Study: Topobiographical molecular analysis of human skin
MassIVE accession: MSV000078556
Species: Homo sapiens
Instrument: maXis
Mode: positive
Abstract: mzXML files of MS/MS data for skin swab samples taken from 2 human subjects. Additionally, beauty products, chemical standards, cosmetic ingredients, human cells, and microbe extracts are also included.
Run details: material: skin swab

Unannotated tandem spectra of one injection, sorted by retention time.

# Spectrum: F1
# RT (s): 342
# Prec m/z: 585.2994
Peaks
(105.030; 581)
(111.042; 360)
(129.051; 209)
(155.071; 180)
(177.090; 999)
(178.095; 325)
(201.109; 621)
(272.217; 482)
(273.225; 180)
(274.177; 314)
(377.191; 941)
(401.216; 192)
(403.218; 180)
(523.248; 319)
//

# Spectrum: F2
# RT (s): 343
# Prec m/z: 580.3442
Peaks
(111.042; 365)
(177.089; 466)
(201.109; 319)
(273.166; 647)
(345.227; 549)
(346.226; 285)
(377.187; 239)
(401.215; 999)
(402.220; 273)
(417.206; 273)
(445.239; 447)
(545.332; 349)
(563.341; 368)
(577.169; 343)
//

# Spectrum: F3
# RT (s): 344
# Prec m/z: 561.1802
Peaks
(105.031; 350)
(141.085; 545)
(155.103; 350)
(166.997; 428)
(178.996; 454)
(185.007; 454)
(195.065; 376)
(257.073; 441)
(261.106; 454)
(294.204; 999)
(361.225; 363)
(365.133; 389)
(379.109; 389)
(409.198; 376)
//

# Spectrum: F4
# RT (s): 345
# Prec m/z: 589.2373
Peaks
(105.033; 248)
(140.090; 239)
(141.113; 212)
(173.078; 203)
(185.134; 221)
(265.109; 203)
(316.182; 292)
(321.106; 389)
(351.128; 212)
(365.134; 265)
(377.189; 212)
(436.163; 212)
(465.233; 230)
(587.281; 999)
//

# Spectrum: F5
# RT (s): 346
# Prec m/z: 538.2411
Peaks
(105.032; 233)
(106.033; 96)
(177.089; 999)
(178.094; 192)
(199.095; 385)
(200.094; 107)
(217.112; 75)
(309.127; 112)
(327.144; 187)
(345.154; 148)
(346.160; 144)
(399.199; 447)
(507.501; 89)
(521.237; 121)
//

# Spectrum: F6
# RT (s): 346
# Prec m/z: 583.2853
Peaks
(171.119; 578)
(187.093; 403)
(256.179; 438)
(267.155; 999)
(334.095; 456)
(349.153; 491)
(363.128; 526)
(373.161; 614)
(392.051; 438)
(414.204; 456)
(426.177; 491)
(550.809; 473)
(581.295; 754)
(581.363; 473)
//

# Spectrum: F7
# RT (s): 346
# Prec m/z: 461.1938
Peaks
(105.030; 806)
(122.079; 806)
(132.108; 902)
(137.127; 806)
(178.093; 806)
(183.033; 806)
(211.081; 806)
(261.203; 741)
(264.106; 741)
(310.009; 741)
(333.064; 773)
(345.125; 806)
(346.113; 999)
(369.246; 902)
//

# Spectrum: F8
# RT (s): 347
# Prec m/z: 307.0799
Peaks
(98.985; 141)
(105.030; 167)
(151.110; 234)
(153.029; 319)
(153.090; 179)
(163.074; 431)
(165.088; 155)
(201.110; 129)
(213.126; 425)
(214.126; 123)
(241.118; 135)
(251.047; 167)
(273.179; 176)
(291.194; 999)
//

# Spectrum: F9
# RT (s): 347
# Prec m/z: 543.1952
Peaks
(97.058; 279)
(174.133; 279)
(177.092; 459)
(187.123; 261)
(201.110; 360)
(261.109; 612)
(262.103; 297)
(307.090; 315)
(321.932; 423)
(349.061; 999)
(367.080; 270)
(382.190; 252)
(498.491; 531)
(507.489; 351)
//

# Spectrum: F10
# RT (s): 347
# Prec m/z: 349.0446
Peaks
(105.033; 563)
(107.088; 436)
(113.091; 490)
(127.005; 436)
(149.061; 436)
(163.075; 617)
(172.981; 454)
(181.000; 436)
(269.180; 436)
(287.088; 472)
(307.088; 763)
(308.093; 654)
(311.179; 436)
(329.075; 999)
//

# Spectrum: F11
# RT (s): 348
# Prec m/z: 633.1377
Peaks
(98.980; 45)
(153.029; 152)
(163.071; 101)
(293.186; 44)
(307.092; 999)
(308.092; 228)
(309.102; 57)
(327.078; 57)
(349.058; 706)
(350.063; 126)
(351.054; 59)
(367.064; 120)
//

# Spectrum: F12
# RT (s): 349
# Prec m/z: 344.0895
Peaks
(105.032; 102)
(152.060; 122)
(163.074; 137)
(327.076; 999)
(328.080; 125)
//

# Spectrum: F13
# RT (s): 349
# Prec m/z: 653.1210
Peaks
(149.057; 105)
(153.031; 165)
(163.074; 114)
(229.098; 74)
(293.184; 94)
(327.076; 508)
(328.080; 178)
(337.101; 999)
(338.107; 359)
(339.111; 76)
(343.152; 85)
(365.133; 328)
(366.128; 94)
(434.074; 76)
//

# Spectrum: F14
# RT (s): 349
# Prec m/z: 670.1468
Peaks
(190.115; 55)
(233.033; 117)
(327.075; 999)
(328.078; 230)
(329.082; 64)
(344.101; 40)
(349.057; 70)
(381.098; 44)
//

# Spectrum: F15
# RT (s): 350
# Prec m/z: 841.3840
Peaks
(129.050; 605)
(161.099; 439)
(183.099; 469)
(201.112; 621)
(255.156; 560)
(369.153; 999)
(401.212; 575)
(441.200; 621)
(566.665; 469)
(623.300; 515)
(641.317; 469)
(695.344; 439)
(802.430; 545)
(837.485; 454)
//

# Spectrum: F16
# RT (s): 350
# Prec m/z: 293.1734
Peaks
(97.064; 61)
(98.983; 229)
(117.001; 67)
(129.057; 64)
(141.019; 61)
(149.095; 67)
(153.029; 999)
(154.032; 114)
(155.102; 89)
(173.107; 61)
(177.088; 103)
(233.170; 70)
(234.075; 64)
(251.236; 92)
//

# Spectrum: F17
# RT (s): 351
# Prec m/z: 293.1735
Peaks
(98.982; 154)
(115.957; 45)
(129.052; 42)
(153.029; 999)
(154.032; 51)
(177.087; 103)
(182.042; 51)
(199.149; 42)
//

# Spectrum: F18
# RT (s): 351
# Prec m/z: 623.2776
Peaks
(102.071; 448)
(105.034; 358)
(115.055; 373)
(141.111; 373)
(142.997; 418)
(153.029; 999)
(185.007; 403)
(293.184; 924)
(315.111; 656)
(337.098; 596)
(351.129; 373)
(355.688; 418)
(604.353; 462)
(620.347; 388)
//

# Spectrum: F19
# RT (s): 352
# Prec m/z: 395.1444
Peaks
(105.033; 54)
(145.120; 999)
(146.124; 123)
(177.089; 123)
(216.040; 41)
(233.034; 49)
(251.044; 440)
(263.170; 51)
(273.167; 72)
(311.158; 44)
(321.088; 50)
(339.095; 47)
(340.097; 42)
(393.261; 63)
//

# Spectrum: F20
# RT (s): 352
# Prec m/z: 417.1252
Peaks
(105.033; 470)
(136.081; 549)
(145.123; 431)
(147.130; 451)
(153.088; 451)
(171.080; 451)
(215.147; 490)
(219.078; 509)
(273.024; 725)
(324.656; 509)
(348.132; 470)
(394.958; 490)
(401.213; 999)
(415.243; 529)
//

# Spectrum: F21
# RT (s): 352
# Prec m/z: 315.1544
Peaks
(104.851; 74)
(105.031; 549)
(139.073; 74)
(142.128; 80)
(148.981; 71)
(149.058; 999)
(150.061; 364)
(175.010; 345)
(177.089; 182)
(178.094; 77)
(185.072; 71)
(193.020; 74)
(197.145; 83)
(313.158; 108)
//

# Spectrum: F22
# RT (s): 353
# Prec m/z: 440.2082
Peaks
(105.033; 97)
(177.089; 999)
(178.092; 135)
(301.163; 205)
(302.167; 51)
//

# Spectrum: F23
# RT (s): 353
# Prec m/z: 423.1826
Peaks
(101.059; 151)
(105.032; 260)
(117.071; 41)
(123.042; 59)
(136.118; 41)
(177.089; 999)
(178.091; 225)
(301.162; 225)
(346.683; 44)
(385.224; 41)
//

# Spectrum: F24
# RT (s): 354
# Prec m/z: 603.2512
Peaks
(105.032; 378)
(153.030; 193)
(163.074; 136)
(258.144; 102)
(261.107; 889)
(262.117; 208)
(293.186; 242)
(315.163; 159)
(365.132; 999)
(366.137; 435)
(367.135; 125)
(369.097; 125)
(377.194; 170)
(571.403; 98)
//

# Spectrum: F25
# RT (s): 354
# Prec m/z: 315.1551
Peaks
(105.032; 305)
(106.034; 68)
(106.085; 502)
(149.058; 999)
(150.061; 91)
(175.011; 229)
(177.088; 65)
(193.021; 77)
(255.156; 50)
(255.228; 225)
(256.239; 54)
(298.276; 60)
(313.161; 74)
(313.230; 79)
//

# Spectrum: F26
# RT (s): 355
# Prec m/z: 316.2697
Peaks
(105.032; 608)
(106.085; 999)
(139.113; 100)
(149.057; 982)
(150.062; 356)
(175.010; 422)
(193.021; 80)
(211.198; 83)
(237.038; 86)
(237.153; 90)
(253.260; 100)
(255.228; 245)
(256.232; 121)
(298.267; 86)
//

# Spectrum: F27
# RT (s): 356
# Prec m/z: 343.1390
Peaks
(105.032; 294)
(163.074; 999)
(164.077; 117)
//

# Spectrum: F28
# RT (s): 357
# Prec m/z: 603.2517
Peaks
(98.986; 189)
(105.035; 209)
(127.063; 138)
(139.073; 138)
(153.030; 551)
(261.108; 291)
(293.186; 999)
(294.189; 209)
(313.159; 204)
(315.168; 525)
(365.133; 749)
(366.143; 178)
(387.244; 158)
(569.542; 153)
//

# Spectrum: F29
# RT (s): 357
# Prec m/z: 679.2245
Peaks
(252.154; 41)
(337.102; 718)
(338.105; 141)
(365.134; 999)
(366.136; 265)
(367.142; 45)
(387.172; 50)
//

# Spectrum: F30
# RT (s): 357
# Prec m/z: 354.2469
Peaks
(105.035; 93)
(143.103; 364)
(153.028; 126)
(177.089; 304)
(178.092; 93)
(183.095; 142)
(253.140; 93)
(293.182; 93)
(312.262; 106)
(313.181; 155)
(315.165; 999)
(316.173; 122)
(331.192; 149)
(333.176; 165)
//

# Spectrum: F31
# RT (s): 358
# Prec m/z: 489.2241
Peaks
(105.031; 317)
(137.097; 224)
(145.097; 224)
(278.942; 224)
(280.003; 252)
(317.138; 224)
(341.237; 224)
(352.143; 224)
(405.206; 233)
(444.139; 308)
(473.273; 999)
(474.277; 308)
(475.352; 271)
(487.197; 271)
//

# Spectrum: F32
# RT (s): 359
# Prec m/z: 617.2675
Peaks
(98.983; 541)
(177.092; 999)
(225.015; 562)
(256.151; 603)
(277.210; 541)
(297.151; 645)
(315.165; 686)
(321.095; 562)
(515.692; 520)
(520.240; 520)
(525.208; 582)
(579.291; 582)
(596.330; 562)
(615.266; 895)
//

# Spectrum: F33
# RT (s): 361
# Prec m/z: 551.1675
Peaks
(105.033; 204)
(149.057; 999)
(150.060; 238)
(193.083; 358)
(194.087; 73)
(211.132; 60)
(261.109; 122)
(278.139; 54)
(307.270; 58)
(341.097; 148)
(341.138; 54)
(385.119; 101)
(409.162; 105)
(548.358; 58)
//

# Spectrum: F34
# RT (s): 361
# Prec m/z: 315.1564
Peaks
(105.033; 381)
(106.035; 57)
(115.075; 250)
(122.980; 69)
(127.077; 71)
(129.052; 62)
(141.021; 57)
(149.057; 999)
(150.063; 110)
(151.148; 85)
(175.012; 108)
(177.089; 487)
(178.094; 135)
(201.109; 103)
//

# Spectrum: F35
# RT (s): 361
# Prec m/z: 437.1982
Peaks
(105.032; 309)
(115.074; 280)
(177.089; 999)
(178.092; 109)
(315.177; 139)
(316.181; 43)
(377.193; 78)
//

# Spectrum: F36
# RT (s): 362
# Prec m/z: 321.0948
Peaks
(105.030; 203)
(147.082; 168)
(177.090; 999)
(178.093; 389)
(179.066; 186)
(179.098; 194)
(181.008; 168)
(182.985; 168)
(191.175; 168)
(268.151; 256)
(275.087; 194)
(281.118; 168)
(301.229; 168)
(319.237; 194)
//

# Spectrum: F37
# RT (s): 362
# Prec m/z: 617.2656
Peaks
(105.031; 48)
(177.088; 60)
(321.108; 999)
(322.110; 199)
(615.277; 46)
//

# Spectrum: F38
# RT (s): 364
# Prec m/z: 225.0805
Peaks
(105.032; 999)
(106.035; 66)
(147.041; 389)
(148.045; 50)
//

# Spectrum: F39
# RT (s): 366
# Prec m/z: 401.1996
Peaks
(101.057; 77)
(105.032; 213)
(111.043; 158)
(129.053; 79)
(155.109; 55)
(163.074; 195)
(183.099; 203)
(201.110; 999)
(202.113; 95)
(255.155; 185)
(257.113; 56)
(273.164; 245)
(275.172; 55)
(399.305; 56)
//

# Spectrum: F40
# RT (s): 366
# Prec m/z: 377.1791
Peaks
(105.032; 931)
(111.043; 235)
(129.053; 173)
(137.090; 65)
(151.092; 62)
(177.090; 999)
(178.095; 152)
(183.103; 157)
(184.097; 60)
(196.099; 68)
(201.112; 141)
(202.117; 95)
(235.070; 160)
(375.222; 260)
//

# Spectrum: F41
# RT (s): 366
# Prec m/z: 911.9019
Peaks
(317.131; 999)
(318.133; 82)
(457.173; 85)
(614.284; 488)
(614.786; 375)
(615.286; 139)
(615.789; 42)
//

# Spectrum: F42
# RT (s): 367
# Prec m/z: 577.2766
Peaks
(105.031; 515)
(111.039; 140)
(114.103; 148)
(135.074; 96)
(163.071; 220)
(177.088; 999)
(177.118; 112)
(178.092; 172)
(193.098; 96)
(201.110; 96)
(255.157; 140)
(321.251; 128)
(365.132; 348)
(392.142; 96)
//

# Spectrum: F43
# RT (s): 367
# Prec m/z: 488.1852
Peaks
(105.032; 169)
(163.073; 47)
(177.089; 62)
(185.009; 41)
(226.084; 80)
(257.065; 105)
(275.079; 118)
(317.131; 999)
(318.133; 135)
(320.135; 205)
(379.107; 55)
(385.113; 70)
(457.173; 233)
(458.176; 51)
//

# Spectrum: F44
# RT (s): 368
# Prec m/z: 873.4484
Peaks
(101.059; 272)
(111.042; 753)
(112.047; 200)
(121.073; 138)
(129.055; 476)
(149.097; 149)
(201.110; 999)
(255.158; 272)
(256.154; 138)
(273.166; 492)
(274.169; 149)
(320.134; 149)
(473.273; 282)
(572.782; 143)
//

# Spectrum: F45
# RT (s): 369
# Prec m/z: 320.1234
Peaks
(91.053; 448)
(105.026; 758)
(107.041; 482)
(116.047; 689)
(171.064; 465)
(185.010; 947)
(201.109; 482)
(203.019; 999)
(229.089; 878)
(257.063; 724)
(259.115; 448)
(275.076; 585)
(309.963; 517)
(318.133; 689)
//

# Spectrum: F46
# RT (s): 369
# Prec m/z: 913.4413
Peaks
(146.097; 442)
(171.095; 442)
(273.165; 692)
(275.081; 730)
(283.038; 480)
(289.189; 500)
(351.128; 442)
(403.199; 461)
(501.141; 500)
(641.317; 999)
(642.315; 480)
(854.504; 500)
(910.536; 807)
(911.438; 519)
//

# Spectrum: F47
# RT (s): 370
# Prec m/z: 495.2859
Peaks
(111.044; 145)
(137.033; 103)
(201.107; 197)
(265.081; 227)
(273.168; 999)
(274.168; 200)
(275.177; 82)
(325.122; 94)
(337.138; 279)
(338.136; 94)
(445.317; 94)
(477.292; 263)
(478.300; 127)
(493.308; 218)
//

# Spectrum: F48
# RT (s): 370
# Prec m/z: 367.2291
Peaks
(365.134; 999)
//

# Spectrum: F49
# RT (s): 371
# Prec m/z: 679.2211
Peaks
(221.132; 40)
(337.101; 591)
(337.200; 45)
(338.106; 146)
(365.133; 999)
(366.139; 253)
(367.241; 282)
(368.245; 49)
//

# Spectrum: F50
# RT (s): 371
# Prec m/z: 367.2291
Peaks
(177.089; 117)
(365.135; 999)
//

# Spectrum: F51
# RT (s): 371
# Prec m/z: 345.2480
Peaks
(101.058; 66)
(105.032; 345)
(106.034; 51)
(111.043; 96)
(129.053; 378)
(147.066; 111)
(163.074; 999)
(164.077; 105)
(255.195; 240)
(256.199; 59)
(273.202; 64)
(327.078; 40)
//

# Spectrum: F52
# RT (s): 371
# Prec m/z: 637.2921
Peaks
(125.061; 161)
(141.113; 161)
(146.088; 167)
(155.102; 173)
(187.994; 161)
(307.198; 221)
(337.104; 999)
(337.203; 215)
(365.131; 436)
(368.254; 185)
(399.182; 233)
(617.343; 251)
(618.343; 179)
(634.264; 167)
//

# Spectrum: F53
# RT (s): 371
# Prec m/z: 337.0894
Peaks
(97.099; 170)
(120.933; 170)
(145.102; 157)
(149.017; 294)
(151.064; 170)
(177.086; 150)
(195.140; 150)
(197.055; 157)
(216.069; 196)
(217.082; 176)
(221.963; 144)
(285.129; 150)
(335.126; 999)
(335.182; 150)
//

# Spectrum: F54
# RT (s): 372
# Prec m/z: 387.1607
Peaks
(105.032; 534)
(111.079; 88)
(123.041; 91)
(177.089; 999)
(178.093; 212)
(180.009; 102)
(199.168; 81)
(229.192; 84)
(243.160; 88)
(249.020; 99)
(263.126; 220)
(273.188; 91)
(319.188; 81)
(385.210; 81)
//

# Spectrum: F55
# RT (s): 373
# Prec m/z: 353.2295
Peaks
(91.056; 100)
(107.068; 92)
(123.019; 92)
(130.856; 65)
(131.104; 999)
(132.111; 119)
(149.114; 62)
(177.089; 70)
(194.114; 68)
(195.079; 87)
(213.088; 292)
(214.092; 87)
(241.007; 62)
(285.250; 70)
//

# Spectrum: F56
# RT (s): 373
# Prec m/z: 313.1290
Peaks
(91.053; 336)
(105.032; 123)
(121.028; 62)
(149.022; 999)
(149.058; 312)
(150.026; 77)
(177.088; 223)
(205.086; 50)
//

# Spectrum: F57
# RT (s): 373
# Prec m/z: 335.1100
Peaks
(105.031; 795)
(123.004; 258)
(149.058; 731)
(150.062; 999)
(155.084; 269)
(165.972; 258)
(177.092; 226)
(178.090; 215)
(194.971; 247)
(217.079; 269)
(222.123; 215)
(235.071; 279)
(243.107; 215)
(245.154; 247)
//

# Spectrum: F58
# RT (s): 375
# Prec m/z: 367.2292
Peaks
(365.134; 999)
//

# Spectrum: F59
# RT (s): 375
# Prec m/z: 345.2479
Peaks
(101.059; 194)
(105.032; 451)
(106.031; 81)
(111.042; 464)
(127.147; 125)
(129.053; 890)
(130.055; 133)
(147.063; 280)
(163.073; 999)
(164.076; 159)
(201.110; 87)
(255.193; 237)
(273.203; 78)
(327.254; 61)
//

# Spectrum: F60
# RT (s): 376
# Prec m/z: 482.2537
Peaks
(105.031; 41)
(113.096; 47)
(141.113; 42)
(143.104; 999)
(144.109; 145)
(177.089; 459)
(178.091; 58)
(271.151; 63)
(343.210; 47)
(395.199; 47)
(465.251; 63)
//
